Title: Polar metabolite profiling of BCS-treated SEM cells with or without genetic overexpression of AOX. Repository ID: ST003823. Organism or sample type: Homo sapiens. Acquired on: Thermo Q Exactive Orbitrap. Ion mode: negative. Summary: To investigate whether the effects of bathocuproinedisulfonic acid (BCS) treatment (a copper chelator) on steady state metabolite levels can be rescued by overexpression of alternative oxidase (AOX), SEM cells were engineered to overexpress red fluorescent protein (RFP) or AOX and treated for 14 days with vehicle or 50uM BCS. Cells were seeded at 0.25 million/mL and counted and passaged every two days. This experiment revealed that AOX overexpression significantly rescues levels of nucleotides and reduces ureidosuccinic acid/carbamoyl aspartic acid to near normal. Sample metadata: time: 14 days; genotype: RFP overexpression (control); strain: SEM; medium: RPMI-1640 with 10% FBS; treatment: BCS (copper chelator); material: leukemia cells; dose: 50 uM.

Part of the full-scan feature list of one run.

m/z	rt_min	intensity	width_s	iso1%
422.075	10.36	6.7e4	16	-
439.034	10.39	6.3e4	8	-
381.006	10.39	6.3e4	8	-
280.983	10.39	6.1e4	5	-
127.004	10.41	7.0e5	8	-
95.980	10.41	2.1e5	113	-
755.080	10.41	1.5e5	12	-
92.022	10.41	1.5e5	480	-
200.020	10.41	9.8e4	47	-
161.036	10.41	7.8e4	11	-
153.019	10.41	7.1e4	14	-
390.981	10.41	6.7e4	26	-
143.035	10.41	6.1e4	32	-
422.026	10.43	1.5e5	8	-
399.043	10.43	9.6e4	7	-
143.108	10.44	8.7e5	12	-
423.022	10.44	4.2e5	8	-
437.019	10.44	1.6e5	8	8
415.037	10.44	1.4e5	5	-
421.024	10.44	1.4e5	10	-
459.001	10.44	1.0e5	6	-
393.005	10.44	6.3e4	15	-
372.971	10.44	6.1e4	22	-
578.960	10.46	9.5e5	22	27
152.989	10.46	1.3e6	24	7
364.991	10.46	1.0e6	5	12
375.038	10.46	7.8e5	5	14
138.986	10.46	4.8e5	6	-
570.998	10.46	4.6e5	2	-
359.043	10.46	4.4e5	5	-
392.036	10.46	4.2e5	3	-
146.046	10.46	3.5e5	6	-
351.057	10.46	3.5e5	3	-
503.054	10.46	3.5e5	3	14
229.987	10.46	2.9e5	2	-
374.041	10.46	2.6e5	3	-
373.040	10.46	2.1e5	3	-
602.988	10.46	2.1e5	3	-
426.937	10.46	2.0e5	4	-
88.988	10.46	2.0e5	87	-
260.993	10.46	1.9e5	5	-
197.977	10.46	1.9e5	17	-
276.987	10.46	1.7e5	5	-
350.975	10.46	1.5e5	5	-
96.977	10.46	1.4e5	155	-
332.062	10.46	1.3e5	2	-
358.047	10.46	1.2e5	5	-
274.000	10.46	1.0e5	3	-
331.072	10.46	1.0e5	5	-
135.045	10.46	1.0e5	32	-
201.113	10.46	9.7e4	21	-
187.061	10.46	9.6e4	54	-
394.052	10.46	9.4e4	5	-
198.060	10.46	8.9e4	18	-
294.179	10.46	8.8e4	5	-
342.076	10.46	8.6e4	6	-
302.051	10.46	7.8e4	3	-
276.073	10.46	7.7e4	3	-
265.020	10.46	7.3e4	3	-
304.061	10.46	6.8e4	3	-
441.071	10.46	6.8e4	3	-
113.061	10.46	6.3e4	38	-
404.028	10.46	5.9e4	6	-
228.997	10.49	2.7e5	14	-
335.976	10.49	1.3e5	20	-
123.009	10.49	8.1e4	52	-
278.998	10.51	6.4e4	15	-
201.004	10.51	2.5e5	23	-
93.001	10.51	8.9e4	107	-
339.057	10.51	8.1e4	9	-
231.027	10.53	7.0e4	11	-
127.004	10.54	6.3e5	6	-
347.041	10.54	2.6e5	10	10
379.965	10.54	1.2e5	20	-
175.035	10.54	6.2e4	8	-
99.009	10.57	8.7e5	8	-
208.986	10.57	7.8e4	24	-
161.036	10.57	7.8e4	32	-
140.012	10.59	8.5e5	15	-
103.004	10.59	2.1e5	15	-
78.959	10.59	1.2e5	9	-
213.186	10.59	1.0e5	66	-
197.912	10.59	9.9e4	14	-
152.035	10.59	8.7e4	37	-
99.045	10.59	7.2e4	11	-
87.009	10.62	1.1e6	12	-
197.977	10.62	2.1e5	26	-
229.976	10.62	1.2e5	35	-
125.002	10.62	6.3e4	28	-
337.041	10.64	9.8e4	8	-
229.012	10.64	8.6e4	9	-
197.999	10.64	8.2e4	11	-
118.041	10.64	7.3e4	36	-
172.025	10.64	6.9e4	17	-
342.057	10.64	6.8e4	6	-
188.020	10.64	6.4e4	21	-
182.009	10.67	4.4e5	21	11
293.176	10.67	3.2e5	513	-
78.959	10.67	1.9e5	5	-
323.062	10.67	1.5e5	26	-
174.017	10.67	7.3e4	24	-
111.020	10.67	6.7e4	44	-
105.019	10.69	1.2e6	41	-
333.059	10.69	6.2e5	9	14
379.069	10.69	2.7e5	11	-
349.041	10.69	2.6e5	15	-
201.038	10.69	2.6e5	14	-
361.023	10.69	1.9e5	10	17
347.025	10.69	1.6e5	21	-
408.047	10.69	1.4e5	16	-
377.017	10.69	1.4e5	9	-
363.074	10.69	1.3e5	9	8
261.109	10.69	9.5e4	8	-
427.054	10.69	9.3e4	9	-
229.035	10.69	8.5e4	7	-
219.968	10.69	7.9e4	20	-
395.027	10.69	7.3e4	6	-
360.026	10.69	6.8e4	9	-
359.007	10.69	6.5e4	8	-
206.031	10.69	6.3e4	17	-
408.059	10.69	6.0e4	17	-
367.105	10.71	1.7e5	8	19
373.022	10.71	1.3e5	12	-
161.046	10.72	1.0e6	14	9
359.120	10.72	3.3e5	8	13
395.064	10.72	3.2e5	8	16
239.077	10.72	2.9e5	8	-
397.080	10.72	1.9e5	9	21
283.030	10.72	1.9e5	11	-
299.015	10.72	1.9e5	12	-
365.053	10.72	1.8e5	8	15
215.033	10.72	1.6e5	12	-
125.024	10.72	1.5e5	14	-
177.004	10.72	1.3e5	14	-
141.019	10.72	1.3e5	12	-
380.047	10.72	1.1e5	12	31
361.058	10.72	9.6e4	8	-
177.040	10.72	9.6e4	29	-
394.068	10.72	9.3e4	6	-
285.019	10.72	9.0e4	8	-
225.062	10.72	8.8e4	7	-
159.030	10.72	8.3e4	12	-
189.004	10.72	6.9e4	20	-
205.052	10.72	6.6e4	12	-
299.044	10.72	6.5e4	91	-
366.109	10.72	6.5e4	6	-
219.036	10.72	6.3e4	14	-
221.012	10.72	6.2e4	6	-
208.018	10.72	6.1e4	6	-
141.092	10.72	6.0e4	29	-
217.030	10.72	6.0e4	8	-
259.022	10.74	5.8e5	9	8
321.064	10.74	8.2e5	6	14
277.033	10.74	2.1e5	6	-
320.067	10.74	2.0e5	6	-
133.009	10.74	1.4e5	6	-
170.994	10.74	1.2e5	12	-
216.928	10.74	1.2e5	14	-
176.936	10.74	1.1e5	11	-
179.064	10.74	1.1e5	9	-
319.012	10.74	9.4e4	8	-
406.044	10.74	8.0e4	13	-
159.010	10.74	6.9e4	6	-
132.973	10.74	6.0e4	11	-
179.119	10.74	5.9e4	11	-
317.032	10.76	8.8e5	8	10
257.981	10.76	8.5e5	3	15
316.036	10.76	2.3e5	8	-
568.983	10.76	1.5e5	3	-
492.942	10.76	1.4e5	6	-
260.992	10.76	1.3e5	5	-
332.031	10.76	1.2e5	8	-
357.027	10.76	1.0e5	14	-
365.994	10.76	7.2e4	3	-
276.987	10.76	6.8e4	6	-
99.009	10.77	8.2e5	18	-
333.027	10.77	5.4e5	8	9
307.031	10.77	4.3e5	11	-
275.021	10.77	4.1e5	6	-
351.038	10.77	3.2e5	8	9
71.014	10.77	3.2e5	21	-
349.022	10.77	2.9e5	16	13
315.017	10.77	2.7e5	8	18
309.046	10.77	2.4e5	11	-
236.988	10.77	1.7e5	9	-
350.042	10.77	1.3e5	3	-
274.025	10.77	1.3e5	5	-
174.947	10.77	1.1e5	17	-
348.026	10.77	9.6e4	8	-
221.060	10.77	7.7e4	9	-
314.965	10.77	7.2e4	8	-
305.032	10.77	5.9e4	5	-
303.036	10.79	9.9e4	15	-
78.959	10.79	2.2e5	8	-
150.002	10.79	8.5e4	52	-
279.233	10.79	7.2e4	5	-
132.975	10.79	6.0e4	11	-
133.009	10.82	1.1e5	9	-
194.947	10.82	9.9e4	12	-
198.061	10.82	9.6e4	12	-
294.983	10.82	7.4e4	14	-
183.103	10.82	6.6e4	34	-
321.046	10.87	7.8e4	33	-
380.065	10.87	6.3e5	21	10
112.988	10.87	4.4e5	21	-
185.118	10.87	9.1e4	78	-
197.914	10.87	9.0e4	11	-
199.098	10.87	7.7e4	34	-
343.008	10.87	7.7e4	8	-
564.960	10.87	5.9e4	32	38
168.991	10.90	5.9e5	11	-
197.977	10.90	2.3e5	21	-
242.176	10.90	8.5e4	8	-
141.092	10.90	6.3e4	17	-
133.087	10.90	6.3e4	14	-
389.017	10.92	1.9e5	9	-
404.028	10.92	6.7e4	12	-
115.076	10.92	7.7e5	145	6
425.038	10.92	4.9e5	8	-
377.013	10.92	2.5e5	8	-
424.041	10.92	1.7e5	6	-
393.012	10.92	1.7e5	8	17
326.974	10.92	1.6e5	13	-
249.061	10.92	7.4e4	12	-
392.015	10.92	7.2e4	3	-
445.053	10.94	6.0e5	10	11
158.127	10.95	1.2e5	502	-
169.087	10.95	1.0e5	110	-
144.111	10.95	1.0e5	77	-
235.170	10.95	1.0e5	96	-
169.016	10.95	9.9e4	49	-
556.979	10.95	8.4e4	11	-
154.003	10.95	6.3e4	14	-
135.024	10.97	4.2e5	11	-
261.948	10.97	4.0e5	14	7
289.033	10.97	3.7e5	15	-
310.988	10.97	1.8e5	26	-
135.022	10.97	1.3e5	15	-
445.005	10.97	1.1e5	11	-
328.937	10.97	1.0e5	10	-
116.035	10.97	1.0e5	140	-
177.092	10.97	7.6e4	18	-
228.984	10.97	7.2e4	12	-
460.004	10.97	6.9e4	10	-
100.040	10.97	6.4e4	43	-
437.019	11.00	1.4e6	12	13
228.996	11.00	5.0e5	19	-
88.988	11.00	3.4e5	24	-
134.987	11.00	2.4e5	5	-
171.066	11.00	1.4e5	128	-
78.959	11.00	1.3e5	8	-
497.055	11.00	1.2e5	11	27
474.973	11.00	8.5e4	13	12
200.174	11.00	6.8e4	32	-
244.971	11.00	6.3e4	9	-
357.970	11.00	6.0e4	17	-
422.963	11.02	1.9e5	11	16
452.992	11.02	1.9e5	11	17
422.977	11.02	1.8e5	12	-
423.082	11.02	1.7e5	17	-
422.946	11.02	6.1e4	11	-
75.009	11.02	1.3e6	47	-
80.965	11.02	5.0e5	43	-
459.001	11.02	4.2e5	12	-
135.026	11.02	3.5e5	12	-
157.012	11.02	2.8e5	20	-
108.004	11.02	2.0e5	32	-
437.006	11.02	1.3e5	11	-
207.004	11.02	1.1e5	9	-
217.035	11.02	9.3e4	12	-
480.982	11.02	7.9e4	14	-
249.171	11.02	7.9e4	6	-
390.954	11.02	7.3e4	17	-
126.020	11.02	7.1e4	34	-
667.023	11.02	6.1e4	8	19
423.100	11.04	7.3e4	14	-
415.037	11.05	5.2e5	12	14
87.009	11.05	4.3e5	9	-
182.997	11.05	1.7e5	12	-
84.009	11.05	6.5e4	9	-
438.982	11.07	7.5e4	14	-
123.999	11.08	9.2e5	107	-
143.108	11.08	8.8e5	37	-
456.993	11.08	7.4e5	12	13
99.009	11.08	7.1e5	5	-
351.038	11.08	4.6e5	26	13
390.036	11.08	3.7e5	3	-
279.052	11.08	2.7e5	10	-
135.071	11.08	2.7e5	14	-
307.047	11.08	2.3e5	11	-
134.986	11.08	1.5e5	6	-
146.046	11.08	1.4e5	5	-
350.042	11.08	1.3e5	24	-
105.757	11.08	1.2e5	14	-
534.968	11.08	1.1e5	6	-
332.062	11.08	1.0e5	14	-
208.986	11.08	7.3e4	11	-
503.055	11.08	7.1e4	3	-
101.003	11.08	6.2e4	11	-
263.976	11.10	2.7e5	14	-
282.020	11.10	1.3e5	5	-
93.019	11.10	1.2e5	57	-
148.994	11.10	6.7e4	23	-
223.134	11.10	6.2e4	6	-
379.033	11.13	8.0e5	22	-
735.982	11.13	4.3e5	15	31
135.037	11.13	1.5e5	15	-
264.474	11.13	1.4e5	10	21
135.073	11.13	1.0e5	12	-
795.055	11.13	9.3e4	9	-
197.999	11.13	8.9e4	18	-
135.971	11.13	8.8e4	73	-
392.904	11.13	8.0e4	15	-
187.061	11.13	6.7e4	12	-
751.965	11.13	6.3e4	11	-
527.065	11.13	6.2e4	20	-
576.031	11.13	5.9e4	14	-
587.978	11.15	1.1e5	11	-
368.008	11.15	4.9e5	12	17
545.968	11.15	1.5e5	13	38
78.959	11.15	1.5e5	15	-
757.969	11.15	9.4e4	14	-
131.071	11.15	6.8e4	80	-
90.971	11.15	6.7e4	74	-
145.123	11.15	6.1e4	12	-
391.033	11.17	1.4e6	3	15
306.985	11.17	7.0e5	3	14
257.981	11.17	4.5e5	3	-
390.036	11.17	3.5e5	14	-
364.991	11.17	2.1e5	5	14
507.993	11.17	2.0e5	12	17
378.037	11.17	2.0e5	17	-
602.987	11.17	1.7e5	3	-
259.985	11.17	9.8e4	3	-
350.976	11.17	6.5e4	14	-
260.993	11.17	6.4e4	5	-
381.048	11.17	6.2e4	8	-
263.475	11.18	9.4e5	14	-
426.021	11.18	5.2e5	15	-
134.047	11.18	1.4e5	18	-
744.087	11.18	9.9e4	9	-
625.941	11.18	6.4e4	17	-
549.970	11.18	5.9e4	32	56
506.991	11.20	7.5e5	13	-
289.115	11.20	1.3e5	8	-
380.036	11.20	1.3e5	14	-
516.973	11.20	7.5e4	7	35
149.046	11.20	6.8e4	41	-
563.936	11.20	6.3e4	13	-
402.995	11.23	4.2e5	11	11
197.977	11.23	2.3e5	14	-
198.986	11.23	2.3e5	75	-
424.041	11.23	1.6e5	17	-
213.007	11.23	1.6e5	12	-
197.913	11.23	1.1e5	15	-
261.966	11.23	9.4e4	11	-
159.066	11.23	8.9e4	80	-
308.979	11.23	8.2e4	12	-
167.037	11.23	6.5e4	8	-
372.003	11.25	5.1e5	11	23
580.026	11.25	1.7e5	10	22
408.032	11.25	1.1e5	24	-
704.004	11.25	1.5e5	11	-
426.042	11.25	9.9e4	16	-
135.045	11.25	8.3e4	6	-
269.212	11.25	6.9e4	12	-
158.009	11.28	3.9e5	11	-
241.012	11.28	3.1e5	9	-
405.041	11.28	2.7e5	11	30
588.014	11.28	1.2e5	8	28
122.033	11.28	6.0e4	18	-
129.019	11.30	1.3e6	11	-
407.028	11.30	8.6e5	21	-
425.038	11.30	6.9e5	23	-
99.009	11.30	5.4e5	9	-
362.041	11.30	3.4e5	17	-
319.044	11.30	2.9e5	18	9
406.031	11.30	2.9e5	12	-
114.020	11.30	2.3e5	12	-
424.054	11.30	1.4e5	28	-
157.026	11.30	1.1e5	14	-
176.033	11.30	1.1e5	9	-
404.028	11.30	8.9e4	17	-
152.035	11.30	7.9e4	74	-
116.080	11.30	7.2e4	52	-
170.009	11.30	6.8e4	78	-
142.051	11.30	6.1e4	12	-
143.108	11.33	8.0e5	14	-
117.019	11.33	7.1e5	300	-
373.062	11.33	4.0e5	9	14
88.040	11.33	3.0e5	12	-
197.977	11.33	2.6e5	15	-
362.051	11.33	2.1e5	11	-
135.025	11.33	2.1e5	8	-
154.012	11.33	1.6e5	12	-
197.018	11.33	1.5e5	14	-
422.038	11.33	1.4e5	14	-
427.023	11.33	1.3e5	11	22
134.989	11.33	1.2e5	12	-
197.914	11.33	1.2e5	9	-
